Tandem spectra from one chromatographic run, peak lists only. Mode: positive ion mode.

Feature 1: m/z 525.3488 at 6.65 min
data = [(85.1016, 7), (104.1136, 11), (155.0070, 13), (177.1162, 8), (184.0726, 66), (197.0263, 10), (215.1385, 8), (255.0677, 8), (258.1075, 10), (269.9268, 9), (271.1614, 14), (290.1546, 8), (318.1046, 9), (329.0534, 9), (339.3011, 9), (341.3053, 100), (350.3738, 10), (370.0914, 8), (379.0452, 9), (381.3784, 8), (397.0904, 9), (442.1029, 8), (455.2179, 8), (490.0108, 10), (509.4090, 21), (522.3580, 32), (523.3733, 17), (525.3519, 49)]

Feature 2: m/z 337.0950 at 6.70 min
data = [(125.0958, 100), (142.0735, 74), (142.9921, 79), (151.0936, 88), (161.0098, 56), (184.0699, 71), (200.9576, 76), (255.2186, 56), (281.0456, 47), (307.9211, 85), (316.8310, 50), (331.2257, 97), (334.1431, 94), (335.2373, 53), (335.3038, 47)]

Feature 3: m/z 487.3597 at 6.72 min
data = [(98.9833, 6), (115.9646, 8), (190.9577, 6), (222.9793, 5), (229.9224, 6), (251.9196, 7), (278.9815, 5), (288.9145, 5), (313.2301, 5), (313.2655, 10), (314.2777, 10), (315.2696, 4), (325.1007, 4), (331.1753, 6), (392.1023, 5), (393.2184, 4), (398.2453, 4), (425.8271, 4), (432.2354, 7), (434.2899, 5), (439.4169, 5), (440.0197, 4), (442.7507, 7), (443.2489, 4), (450.1504, 5), (478.3256, 5), (485.3651, 5), (487.3620, 100)]

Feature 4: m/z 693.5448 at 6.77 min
data = [(86.0993, 5), (125.8336, 9), (136.1193, 6), (184.0684, 8), (216.1359, 7), (216.9143, 10), (285.2650, 6), (308.2902, 14), (309.2924, 8), (326.3009, 9), (327.2980, 6), (341.3272, 6), (349.2900, 7), (422.6881, 6), (462.6563, 7), (515.1139, 6), (534.5190, 12), (535.5164, 6), (537.1295, 6), (550.5154, 28), (551.5320, 7), (552.4553, 7), (552.5365, 100), (553.5406, 54), (612.0391, 8), (676.5554, 6), (679.9651, 6), (690.5483, 6)]

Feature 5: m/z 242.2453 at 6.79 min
data = [(76.0200, 16), (85.1053, 26), (99.1163, 12), (135.9696, 19), (151.9793, 16), (156.9816, 21), (175.0284, 14), (180.9943, 16), (197.1185, 11), (215.1474, 13), (242.2466, 100)]

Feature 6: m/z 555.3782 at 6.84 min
data = [(117.0947, 30), (147.0770, 37), (149.1057, 30), (186.0885, 24), (188.1517, 67), (281.0525, 27), (287.0383, 30), (311.2169, 25), (316.9049, 42), (327.1831, 27), (337.1927, 42), (350.7292, 25), (362.9742, 27), (382.1895, 28), (397.2953, 40), (403.1936, 30), (470.9829, 46), (492.7360, 51), (529.0733, 31), (535.3508, 55), (551.4138, 52), (551.6288, 27), (552.5348, 28), (553.1820, 28), (553.2611, 85), (553.5026, 27), (553.8402, 28), (555.3810, 100)]

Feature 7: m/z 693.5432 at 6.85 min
data = [(135.1227, 6), (184.0750, 22), (186.0714, 7), (220.9550, 9), (233.1141, 6), (234.0538, 9), (253.2527, 6), (264.2695, 8), (285.2970, 6), (294.2712, 6), (306.2662, 6), (308.2989, 9), (326.3060, 10), (327.3092, 8), (427.2772, 6), (534.5186, 14), (549.4777, 7), (550.4926, 6), (550.5273, 15), (551.5239, 20), (552.5339, 100), (553.3670, 8), (553.5382, 55), (554.5416, 10), (667.9925, 7), (668.8358, 6), (674.2951, 6), (683.0067, 6)]

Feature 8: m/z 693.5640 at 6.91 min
data = [(141.9939, 4), (184.0708, 24), (197.0268, 4), (208.0603, 4), (209.1846, 4), (211.1848, 4), (237.0235, 4), (268.2971, 4), (326.2960, 7), (407.0611, 4), (437.2941, 4), (514.4531, 5), (518.5331, 4), (534.5176, 5), (535.5661, 4), (549.5002, 7), (550.5161, 13), (552.4597, 6), (552.5359, 100), (553.5415, 31), (553.8278, 6), (599.2597, 5), (668.2101, 4), (690.9350, 4), (691.0662, 4), (691.4579, 11), (691.7794, 6), (693.5545, 17)]

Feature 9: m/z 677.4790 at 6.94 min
data = [(109.0982, 7), (152.0653, 6), (152.8882, 6), (184.0710, 36), (204.0828, 9), (266.0715, 6), (266.2960, 6), (294.2795, 6), (300.0334, 6), (309.2951, 12), (326.3089, 9), (327.3232, 6), (349.1557, 6), (350.0454, 5), (514.8826, 6), (520.5046, 12), (537.5016, 42), (538.5190, 100), (539.5247, 43), (585.2814, 6), (624.0598, 6), (636.4968, 10), (639.7527, 6), (640.0170, 5), (674.5335, 5), (675.4396, 7), (675.5342, 7), (677.4846, 43)]

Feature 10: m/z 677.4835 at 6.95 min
data = [(158.0594, 6), (184.0707, 19), (185.0750, 5), (186.0809, 8), (204.0928, 5), (240.8844, 6), (268.2581, 11), (282.1672, 7), (284.2896, 12), (326.3042, 9), (348.3187, 5), (392.8869, 5), (432.0138, 5), (471.8252, 5), (520.5065, 13), (529.2249, 5), (536.4890, 11), (537.3096, 6), (537.4910, 35), (537.5627, 6), (538.5201, 100), (539.5295, 22), (571.3703, 5), (593.1876, 6), (620.8169, 5), (667.4331, 5), (675.2502, 9), (677.4844, 68)]

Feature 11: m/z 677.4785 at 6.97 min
data = [(95.0878, 5), (98.0581, 5), (126.1242, 6), (138.0541, 4), (140.0711, 4), (184.0723, 24), (204.0852, 11), (240.0466, 5), (281.3007, 5), (283.2647, 4), (284.2966, 6), (291.0177, 5), (308.2953, 11), (326.3043, 9), (388.8505, 6), (487.2870, 4), (509.5173, 5), (520.5051, 7), (534.5204, 5), (536.5225, 7), (537.4810, 17), (537.5458, 9), (537.6935, 5), (538.5225, 100), (539.5151, 20), (621.0025, 5), (622.0362, 8), (677.4795, 44)]

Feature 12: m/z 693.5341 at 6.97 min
data = [(184.0708, 8), (185.0729, 5), (186.0695, 4), (195.1156, 6), (283.2665, 5), (308.2976, 17), (326.3019, 4), (327.2638, 4), (335.1444, 4), (365.9453, 4), (378.3366, 5), (389.1303, 4), (397.3780, 6), (434.7452, 4), (456.8324, 4), (482.4583, 4), (535.5237, 6), (537.5399, 6), (549.4840, 8), (550.5275, 4), (552.5344, 100), (553.4785, 8), (553.5381, 41), (554.5242, 4), (627.8708, 4), (663.4006, 5), (691.4855, 7), (691.5489, 14)]

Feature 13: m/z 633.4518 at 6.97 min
data = [(107.9917, 4), (161.9972, 4), (169.0019, 5), (177.1591, 6), (237.0943, 6), (264.2625, 5), (265.2668, 9), (272.2238, 4), (274.0909, 15), (287.0331, 5), (307.1553, 4), (337.1525, 6), (413.8177, 7), (431.8311, 4), (457.0407, 4), (471.9006, 6), (487.2831, 7), (495.4940, 4), (498.2932, 6), (524.2452, 7), (546.2969, 5), (567.2863, 4), (584.0452, 6), (589.9918, 5), (607.5635, 8), (612.5884, 4), (623.8625, 4), (633.4554, 100)]

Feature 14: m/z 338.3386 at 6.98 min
data = [(83.0855, 10), (97.1017, 21), (109.1019, 9), (111.1166, 11), (153.1667, 9), (158.0237, 9), (179.1739, 11), (212.1716, 9), (226.2119, 12), (239.0608, 17), (246.8736, 12), (279.2319, 9), (306.1473, 11), (321.2745, 15), (322.3177, 8), (338.3408, 100)]

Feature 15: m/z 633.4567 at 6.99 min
data = [(174.9187, 5), (175.1115, 6), (190.1050, 7), (196.0636, 12), (238.0717, 7), (239.0346, 5), (264.2666, 10), (274.0990, 7), (301.1497, 9), (313.0490, 6), (399.1929, 8), (402.8416, 5), (413.9129, 8), (441.2653, 6), (464.3362, 8), (492.4840, 9), (494.3091, 9), (494.4969, 24), (511.2073, 7), (539.3009, 6), (546.3516, 8), (587.1451, 8), (592.9801, 6), (622.0182, 6), (623.0132, 6), (630.4836, 5), (631.8898, 8), (633.4523, 100)]

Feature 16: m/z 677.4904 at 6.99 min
data = [(125.1494, 6), (147.0713, 6), (184.0718, 23), (185.0764, 8), (186.0770, 9), (204.0801, 7), (205.0843, 6), (236.2446, 7), (268.2554, 7), (285.3083, 6), (312.2871, 7), (366.1387, 6), (478.2698, 7), (479.5057, 6), (520.5072, 12), (521.4609, 6), (522.5182, 6), (535.4678, 8), (536.5017, 10), (537.4844, 47), (537.5546, 6), (538.4028, 8), (538.5197, 100), (539.5230, 41), (540.5334, 7), (578.3604, 6), (674.2540, 9), (675.2681, 10)]

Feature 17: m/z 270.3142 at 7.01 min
data = [(85.1028, 15), (119.0858, 5), (123.1124, 5), (188.9182, 5), (195.1689, 7), (233.0777, 6), (254.1125, 5), (270.3128, 100)]

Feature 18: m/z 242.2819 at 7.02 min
data = [(118.0834, 9), (163.1102, 5), (177.9184, 11), (197.1195, 6), (199.0751, 7), (207.0410, 9), (213.0190, 7), (216.9711, 9), (242.2823, 100)]

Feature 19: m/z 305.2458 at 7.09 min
data = [(80.9489, 7), (88.0349, 7), (95.0881, 9), (110.1081, 8), (117.0724, 9), (119.0854, 7), (123.0767, 8), (133.1055, 9), (135.1168, 11), (139.0703, 7), (147.1113, 12), (151.1506, 10), (163.1190, 10), (163.1437, 13), (167.1060, 13), (177.1678, 13), (189.1229, 9), (199.1447, 6), (205.1510, 7), (207.2154, 7), (221.1525, 13), (235.1707, 8), (243.1043, 7), (259.2077, 7), (289.2132, 8), (302.8371, 5), (303.2786, 8), (305.2444, 100)]

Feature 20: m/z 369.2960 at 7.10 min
data = [(83.0811, 3), (124.0810, 7), (175.0665, 7), (192.8876, 4), (207.0517, 4), (207.9145, 4), (238.9368, 5), (242.8542, 4), (258.0454, 5), (286.1666, 4), (299.1815, 6), (303.9398, 5), (326.1599, 7), (339.2570, 6), (344.1502, 3), (350.3544, 4), (354.3372, 4), (357.1860, 5), (357.2375, 6), (362.2507, 9), (367.2709, 11), (367.2964, 9), (369.2975, 100)]

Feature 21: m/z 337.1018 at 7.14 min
data = [(80.9487, 3), (149.0596, 3), (155.0006, 4), (155.9896, 5), (156.9914, 2), (160.9489, 3), (165.0146, 3), (169.0139, 3), (176.9825, 3), (181.0292, 3), (189.0072, 5), (193.0546, 5), (198.9992, 4), (200.9988, 3), (213.0810, 3), (215.1228, 3), (223.0388, 3), (241.0511, 4), (242.0871, 3), (245.0822, 3), (267.0718, 3), (269.7112, 8), (275.0636, 3), (279.0619, 3), (331.1089, 3), (335.1652, 4), (335.2264, 4), (337.1039, 100)]

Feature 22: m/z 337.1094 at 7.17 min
data = [(85.0661, 5), (95.0890, 6), (104.1096, 8), (123.1153, 4), (131.0033, 4), (164.8786, 4), (172.0090, 5), (199.0249, 6), (226.1978, 5), (277.1084, 5), (281.9818, 7), (308.2237, 5), (311.9651, 5), (335.1643, 4), (337.1054, 100)]

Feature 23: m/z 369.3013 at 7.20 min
data = [(90.9796, 86), (136.9983, 78), (147.1157, 44), (159.0562, 50), (165.1599, 100), (184.0739, 64), (187.1497, 56), (198.9648, 78), (207.1697, 47), (258.9271, 78), (260.9334, 58), (269.1047, 64), (297.3216, 86), (330.9400, 44), (340.2217, 64), (349.0131, 75), (367.3601, 61)]

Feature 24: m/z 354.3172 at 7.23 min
data = [(87.9766, 7), (93.0382, 8), (117.0759, 7), (124.9967, 9), (135.0718, 8), (145.0717, 6), (168.9457, 6), (184.0732, 100), (185.0774, 10), (189.1238, 7), (222.2375, 10), (233.2233, 6), (240.1297, 6), (253.2841, 7), (264.2329, 6), (264.2650, 19), (265.2658, 29), (303.2851, 9), (313.2941, 15), (314.8539, 6), (314.9510, 7), (331.2797, 6), (331.3051, 22), (332.3039, 16), (349.3114, 5), (350.3251, 10), (354.3222, 21)]

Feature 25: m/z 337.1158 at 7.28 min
data = [(82.0668, 79), (185.0345, 79), (210.9234, 65), (241.0737, 85), (277.9365, 62), (301.2913, 91), (320.3017, 88), (335.2217, 100), (335.2834, 68)]

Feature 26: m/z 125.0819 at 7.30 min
data = [(107.0598, 48), (116.9638, 100)]

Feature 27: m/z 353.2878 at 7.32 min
data = [(75.0288, 6), (86.1014, 8), (96.0883, 6), (99.8923, 8), (125.0003, 6), (147.0825, 7), (158.0073, 7), (184.0401, 7), (184.0714, 100), (185.0250, 7), (194.1868, 7), (212.9359, 7), (237.1994, 6), (251.2752, 6), (253.1366, 10), (264.2654, 80), (265.2643, 7), (280.2544, 8), (293.1747, 8), (311.8851, 6), (330.8795, 8), (331.3000, 36), (343.2636, 7), (351.2098, 6)]

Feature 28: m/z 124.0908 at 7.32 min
data = [(83.0645, 100), (113.9647, 75)]

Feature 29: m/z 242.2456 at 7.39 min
data = [(81.0558, 6), (83.0893, 6), (85.0999, 5), (175.8980, 5), (175.9291, 4), (181.0119, 5), (219.9094, 6), (220.9024, 5), (242.2462, 100)]

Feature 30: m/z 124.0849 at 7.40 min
data = [(84.0437, 4), (102.9574, 2), (113.9621, 2), (124.0865, 100)]

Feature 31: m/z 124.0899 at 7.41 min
data = [(116.9466, 3), (124.0867, 100)]

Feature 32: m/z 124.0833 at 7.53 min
data = [(84.0394, 6), (115.9470, 4), (124.0867, 100)]

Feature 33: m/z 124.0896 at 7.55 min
data = [(83.0608, 4), (115.9617, 3), (124.0875, 100)]

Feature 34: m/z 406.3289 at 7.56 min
data = [(166.0619, 6), (166.1584, 8), (184.0741, 15), (223.0345, 7), (265.2680, 8), (305.0513, 6), (307.2344, 9), (333.0965, 6), (339.1939, 9), (339.2231, 7), (342.6766, 5), (346.2677, 8), (360.3221, 9), (368.9891, 6), (373.8177, 9), (380.2323, 6), (382.7993, 5), (386.3464, 8), (403.9427, 9), (404.2176, 7), (406.3246, 100)]

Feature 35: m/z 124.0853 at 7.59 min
data = [(83.0620, 5), (116.9775, 7), (124.0862, 100)]

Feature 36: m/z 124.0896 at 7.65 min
data = [(115.9713, 5), (116.9393, 5), (116.9712, 5), (124.0857, 100)]

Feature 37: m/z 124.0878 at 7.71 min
data = [(83.0623, 5), (107.0495, 5), (108.8795, 4), (115.9672, 6), (124.0854, 100)]

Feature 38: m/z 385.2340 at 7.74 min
data = [(97.1057, 6), (138.0622, 6), (146.1198, 6), (165.1627, 6), (168.0400, 8), (222.9421, 9), (264.2659, 6), (286.9758, 5), (314.7542, 5), (339.3297, 7), (340.3500, 5), (342.0298, 9), (383.2768, 8), (383.3114, 14), (385.2309, 100)]

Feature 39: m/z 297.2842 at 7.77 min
data = [(84.0853, 5), (91.9788, 4), (99.0790, 5), (99.9967, 6), (109.0671, 3), (123.1216, 6), (138.1377, 5), (141.1574, 5), (155.0690, 5), (228.0533, 5), (233.8987, 5), (248.8902, 5), (256.2610, 100), (256.3017, 3), (257.2655, 20), (270.8871, 3), (270.9094, 3), (279.2282, 3), (280.3030, 4)]

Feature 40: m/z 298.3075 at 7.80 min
data = [(97.1027, 5), (134.0915, 3), (140.9618, 4), (144.1400, 3), (158.0950, 3), (184.8847, 5), (185.8891, 3), (189.1557, 3), (198.0239, 3), (233.9003, 4), (256.2596, 12), (257.2718, 10), (282.1728, 4), (296.2964, 3), (298.3096, 100)]

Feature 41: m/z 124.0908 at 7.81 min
data = [(83.0597, 100), (116.9731, 39)]

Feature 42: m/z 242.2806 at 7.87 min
data = [(127.0532, 8), (150.0865, 7), (202.1018, 5), (212.1049, 4), (242.2821, 100)]

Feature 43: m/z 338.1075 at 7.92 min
data = [(109.0654, 82), (142.1196, 43), (184.8866, 53), (200.8570, 55), (308.9033, 82), (309.3749, 60), (338.1044, 100)]

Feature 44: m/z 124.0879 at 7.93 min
data = [(116.9737, 2), (117.9583, 2), (118.8501, 3), (124.0866, 100)]

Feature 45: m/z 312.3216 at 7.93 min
data = [(137.1326, 12), (140.0669, 7), (149.0578, 8), (164.8699, 8), (178.0551, 6), (181.1533, 8), (185.8470, 7), (188.8786, 10), (197.0393, 9), (197.0881, 8), (210.1194, 8), (263.0752, 7), (266.2445, 9), (310.3052, 14), (310.7706, 7), (312.3230, 100)]

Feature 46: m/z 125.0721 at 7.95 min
data = [(80.0500, 23), (83.0618, 40), (116.9720, 100)]

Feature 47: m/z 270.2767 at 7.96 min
data = [(82.9447, 5), (97.1010, 4), (134.0486, 3), (189.1622, 3), (230.1168, 3), (270.2756, 100)]

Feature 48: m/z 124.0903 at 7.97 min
data = [(84.0467, 100)]

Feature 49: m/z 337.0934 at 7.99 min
data = [(230.8635, 45), (256.0999, 65), (260.1187, 45), (276.8827, 68), (278.9984, 55), (292.8366, 57), (292.8925, 42), (308.8979, 60), (321.3109, 50), (327.9003, 78), (334.0603, 40), (335.2247, 100)]

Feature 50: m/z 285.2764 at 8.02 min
data = [(84.0510, 6), (85.1024, 21), (89.0619, 10), (99.1184, 6), (103.0770, 8), (109.1005, 15), (116.9507, 8), (141.1299, 6), (162.0901, 7), (181.0800, 7), (184.8979, 7), (199.1717, 11), (201.1848, 6), (228.1292, 8), (230.2198, 10), (231.8883, 8), (243.2892, 11), (261.8927, 6), (268.1961, 6), (283.2087, 6), (285.2759, 100)]

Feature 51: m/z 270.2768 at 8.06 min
data = [(83.0881, 11), (97.1020, 4), (126.1328, 6), (151.0214, 4), (201.1218, 4), (207.2103, 5), (225.1262, 3), (230.1351, 4), (241.0930, 5), (252.2691, 6), (253.2137, 4), (253.2690, 3), (270.2778, 100)]

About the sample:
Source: Homo sapiens
Acquired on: impact
Extract: ethanol-water (9:1)
Material: feces
Clinical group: healthy
Method: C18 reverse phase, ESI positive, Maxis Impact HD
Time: day 6
Study: Malawi Legume Study
Repository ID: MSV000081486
